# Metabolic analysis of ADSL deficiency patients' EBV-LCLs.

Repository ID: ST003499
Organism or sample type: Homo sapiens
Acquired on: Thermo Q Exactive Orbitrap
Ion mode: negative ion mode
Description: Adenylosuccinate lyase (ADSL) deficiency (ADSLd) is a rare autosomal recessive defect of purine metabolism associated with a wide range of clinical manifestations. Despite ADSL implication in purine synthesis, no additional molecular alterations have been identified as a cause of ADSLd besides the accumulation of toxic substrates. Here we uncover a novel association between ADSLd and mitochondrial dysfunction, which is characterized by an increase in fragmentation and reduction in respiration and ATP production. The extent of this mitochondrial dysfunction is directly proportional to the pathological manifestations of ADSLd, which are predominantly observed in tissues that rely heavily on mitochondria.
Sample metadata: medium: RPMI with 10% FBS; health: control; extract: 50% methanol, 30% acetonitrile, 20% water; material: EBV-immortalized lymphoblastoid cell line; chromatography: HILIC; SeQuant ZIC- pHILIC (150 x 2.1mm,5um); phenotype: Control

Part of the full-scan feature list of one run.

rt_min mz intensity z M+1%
21.74 98.025 3.6e5 - -
21.74 337.907 7.4e4 - -
21.76 105.936 8.5e5 - -
21.78 102.056 5.8e5 - -
21.80 144.975 7.3e5 - -
21.83 94.993 4.5e5 - -
21.83 125.900 1.8e5 - -
21.87 80.917 3.4e5 - -
21.89 85.030 2.8e5 - -
21.89 114.936 8.6e4 - -
21.91 105.936 8.7e5 - -
21.91 74.025 3.3e5 - -
21.93 78.919 3.0e5 - -
21.95 102.056 6.7e5 - -
21.95 73.030 4.1e5 - -
21.95 80.917 3.3e5 - -
21.95 118.918 6.2e4 - -
21.98 121.030 8.6e5 - -
22.00 90.971 8.6e5 - -
22.04 125.900 1.8e5 - -
22.06 90.971 8.6e5 - -
22.06 105.936 8.6e5 - -
22.06 144.975 7.3e5 - -
22.06 107.934 4.4e5 - -
22.08 84.009 8.0e5 - -
22.08 102.056 6.6e5 - -
22.08 73.030 4.2e5 - -
22.13 96.970 9.2e5 - -
22.17 80.917 3.1e5 - -
22.17 219.207 6.3e4 - -
22.19 105.936 8.2e5 - -
22.21 311.892 7.5e4 - -
22.23 94.993 3.1e5 - -
22.25 90.971 8.5e5 - -
22.25 144.975 7.2e5 - -
22.25 74.025 3.6e5 - -
22.32 73.030 4.0e5 - -
22.32 125.900 2.1e5 - -
22.42 344.878 9.2e4 - -
22.46 105.936 8.3e5 - -
